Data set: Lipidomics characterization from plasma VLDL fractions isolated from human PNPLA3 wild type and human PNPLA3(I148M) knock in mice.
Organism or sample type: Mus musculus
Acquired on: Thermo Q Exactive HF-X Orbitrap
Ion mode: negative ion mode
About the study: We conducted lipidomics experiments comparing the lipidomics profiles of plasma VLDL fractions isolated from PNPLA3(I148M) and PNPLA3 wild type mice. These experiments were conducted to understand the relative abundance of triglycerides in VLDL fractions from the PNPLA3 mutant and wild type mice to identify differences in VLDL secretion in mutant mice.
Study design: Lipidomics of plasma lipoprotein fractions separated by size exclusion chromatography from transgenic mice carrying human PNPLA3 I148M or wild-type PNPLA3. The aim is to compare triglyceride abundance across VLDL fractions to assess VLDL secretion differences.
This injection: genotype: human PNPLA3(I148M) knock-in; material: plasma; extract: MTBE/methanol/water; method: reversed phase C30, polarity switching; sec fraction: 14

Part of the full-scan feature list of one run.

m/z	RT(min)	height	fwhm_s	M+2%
208.0493	20.29	6.6e4	10	-
597.5465	20.29	6.3e4	11	-
536.9292	20.30	1.3e5	36	-
264.9343	20.30	1.2e5	60	-
595.5680	20.30	1.1e5	48	-
250.1592	20.30	9.1e4	23	-
247.7958	20.30	7.8e4	4	-
361.1483	20.30	7.6e4	8	-
341.1082	20.30	6.7e4	9	-
511.4737	20.30	6.4e4	10	-
224.8137	20.32	1.5e5	17	-
230.0412	20.32	9.5e4	44	-
236.1056	20.32	8.0e4	24	-
292.0904	20.33	9.8e4	27	-
568.8924	20.33	8.4e4	25	-
294.1793	20.33	7.9e4	25	-
266.9103	20.35	8.4e4	12	-
384.0836	20.35	7.4e4	10	-
385.1345	20.35	6.0e4	7	-
248.8275	20.36	1.0e5	13	-
362.8761	20.36	9.8e4	47	-
552.5451	20.36	8.4e4	11	-
427.1563	20.36	7.3e4	6	-
514.9214	20.36	6.9e4	8	-
386.1295	20.38	7.6e4	7	-
421.9423	20.38	5.3e4	15	-
248.7294	20.39	9.9e4	8	-
485.1620	20.39	8.3e4	5	-
458.8945	20.39	7.3e4	20	-
522.9113	20.39	7.3e4	13	-
551.5415	20.40	1.5e5	70	-
472.9358	20.40	7.6e4	8	-
204.9701	20.40	6.0e4	10	-
534.9308	20.42	6.4e4	7	-
221.1542	20.42	5.1e4	5	-
486.9518	20.42	4.3e4	9	-
203.0205	20.45	7.3e4	10	-
610.8429	20.45	6.9e4	6	-
640.5961	20.45	6.8e4	7	-
323.0361	20.45	6.8e4	11	-
594.9634	20.45	6.7e4	13	-
342.0536	20.46	6.3e4	13	-
793.6295	20.48	8.0e4	17	-
540.8578	20.49	1.2e5	12	-
736.5859	20.49	1.0e5	31	-
426.9514	20.49	8.7e4	10	-
466.9446	20.49	7.3e4	7	-
439.8891	20.51	9.1e4	7	-
485.1615	20.51	8.3e4	6	-
695.6567	20.51	6.5e4	8	-
467.9482	20.51	6.2e4	11	-
346.9974	20.51	5.8e4	8	-
212.9876	20.52	7.1e4	5	-
763.6051	20.52	5.6e4	10	-
356.9795	20.52	5.1e4	9	-
567.5366	20.54	1.3e5	111	-
995.8790	20.54	1.1e5	4	-
457.1671	20.54	7.6e4	17	-
300.9760	20.54	6.5e4	8	-
249.0231	20.55	1.1e5	60	-
307.1094	20.55	1.0e5	12	-
372.1267	20.55	9.4e4	51	-
539.5052	20.55	8.3e4	24	-
656.8224	20.58	8.0e4	13	-
578.8696	20.58	5.9e4	9	-
257.1257	20.61	7.4e4	9	-
566.5611	20.61	6.7e4	8	-
756.9449	20.62	8.8e4	17	-
651.6302	20.62	7.1e4	11	-
285.9093	20.62	7.0e4	10	-
604.8510	20.64	1.0e5	25	-
386.1299	20.64	1.0e5	13	-
317.9655	20.64	9.6e4	43	-
236.1056	20.64	9.1e4	8	-
213.0991	20.64	6.6e4	8	-
344.0908	20.65	8.8e4	18	-
229.1087	20.65	6.0e4	8	-
510.8827	20.67	5.3e4	6	-
333.9385	20.68	6.4e4	8	-
640.5959	20.68	6.3e4	4	-
365.1349	20.68	5.9e4	10	-
248.7293	20.70	1.2e5	38	-
301.5269	20.70	6.5e4	18	-
224.8118	20.71	1.6e5	26	-
621.6200	20.71	6.9e4	6	-
247.0939	20.73	1.0e5	4	-
249.2140	20.73	9.2e4	32	-
371.1687	20.73	6.8e4	5	-
255.1102	20.74	7.2e4	4	-
384.0833	20.75	1.0e5	4	-
219.0983	20.75	9.5e4	64	-
221.1542	20.75	8.8e4	9	-
300.9761	20.75	7.8e4	6	-
492.8559	20.77	8.0e4	17	-
429.1354	20.77	7.5e4	9	-
250.1593	20.78	1.2e5	10	-
247.7955	20.78	1.0e5	11	-
514.8936	20.78	9.4e4	12	-
456.8980	20.78	8.4e4	14	-
375.1638	20.78	7.7e4	10	-
736.5863	20.78	6.9e4	3	-
510.8820	20.80	1.2e5	7	-
285.9674	20.80	1.0e5	20	-
793.6297	20.80	1.0e5	46	-
303.1319	20.80	7.7e4	14	-
535.9355	20.80	7.6e4	19	-
654.8261	20.80	6.4e4	8	-
323.0360	20.80	5.3e4	10	-
248.8291	20.81	1.1e5	24	-
204.9699	20.81	8.3e4	28	-
411.3850	20.83	9.6e4	46	-
249.1176	20.83	9.3e4	32	-
239.1294	20.83	7.0e4	11	-
472.9365	20.84	1.0e5	16	-
743.5956	20.84	8.4e4	19	-
249.1497	20.84	8.2e4	12	-
737.5820	20.84	7.6e4	21	-
472.9116	20.84	6.9e4	4	-
505.9030	20.84	6.2e4	8	-
695.6553	20.86	1.5e5	17	-
852.9640	20.86	9.8e4	17	-
763.6062	20.86	7.8e4	6	-
588.8358	20.87	1.1e5	10	-
521.9144	20.87	1.0e5	19	-
367.9070	20.87	1.0e5	61	-
439.8890	20.87	8.4e4	8	-
566.5603	20.87	8.4e4	15	-
371.1687	20.87	8.3e4	10	-
212.9876	20.87	8.2e4	12	-
225.8969	20.87	7.6e4	12	-
331.1126	20.89	8.6e4	13	-
253.0891	20.89	8.6e4	6	-
266.9103	20.89	8.3e4	22	-
649.6509	20.89	8.0e4	11	-
539.5055	20.89	6.3e4	13	-
514.8938	20.90	9.0e4	8	-
385.1345	20.90	8.8e4	11	-
399.9599	20.91	1.1e5	22	-
212.9107	20.91	7.1e4	10	-
266.0750	20.91	6.7e4	7	-
508.8933	20.93	5.5e4	8	-
840.9455	20.96	1.0e5	11	-
604.8511	20.96	8.9e4	16	-
719.5873	20.99	8.7e4	30	-
264.9342	20.99	8.4e4	12	-
635.6357	20.99	7.5e4	5	-
482.4662	20.99	6.8e4	8	-
514.4543	20.99	6.1e4	6	-
221.1542	20.99	5.7e4	5	-
249.0096	21.00	1.8e5	8	-
579.5728	21.00	1.4e5	82	-
248.8289	21.00	1.3e5	105	-
262.0751	21.00	1.2e5	18	-
262.9895	21.00	9.6e4	59	-
538.9263	21.00	8.5e4	11	-
654.8242	21.00	5.4e4	9	-
250.1589	21.02	8.1e4	11	-
276.1037	21.02	7.6e4	10	-
397.3688	21.02	7.3e4	14	-
301.5240	21.02	6.2e4	5	-
224.8093	21.03	1.3e5	18	-
838.9489	21.03	1.1e5	25	-
608.8461	21.03	9.5e4	16	-
756.9461	21.03	9.5e4	14	-
607.6046	21.03	9.2e4	18	-
621.6195	21.03	9.2e4	14	-
525.4705	21.05	7.2e4	4	-
454.4351	21.05	5.3e4	8	-
584.9060	21.06	1.2e5	15	-
229.0505	21.06	8.6e4	7	-
247.0940	21.06	8.3e4	9	-
567.5368	21.06	7.8e4	11	-
249.1165	21.08	1.1e5	7	-
574.8847	21.08	9.5e4	12	-
334.0261	21.08	7.6e4	7	-
213.0990	21.08	6.9e4	10	-
362.8762	21.09	8.1e4	18	-
266.9105	21.12	9.5e4	11	-
595.5685	21.12	9.3e4	15	-
426.9514	21.12	8.7e4	11	-
229.9375	21.12	7.6e4	8	-
401.9254	21.12	5.5e4	5	-
743.5955	21.13	9.8e4	15	-
262.0753	21.15	1.8e5	12	-
273.1205	21.15	1.2e5	175	-
286.1161	21.15	9.2e4	18	-
485.1617	21.15	8.7e4	9	-
668.6269	21.15	8.2e4	11	-
255.1100	21.15	6.6e4	11	-
232.9318	21.16	1.2e5	54	-
457.1671	21.16	1.0e5	32	-
344.0908	21.16	9.8e4	25	-
623.5992	21.16	9.6e4	73	-
317.9655	21.16	9.5e4	35	-
230.0412	21.16	8.7e4	19	-
365.1349	21.16	8.3e4	13	-
696.6590	21.16	6.7e4	6	-
736.5858	21.18	1.2e5	32	-
439.8888	21.18	1.2e5	13	-
292.0903	21.18	1.1e5	47	-
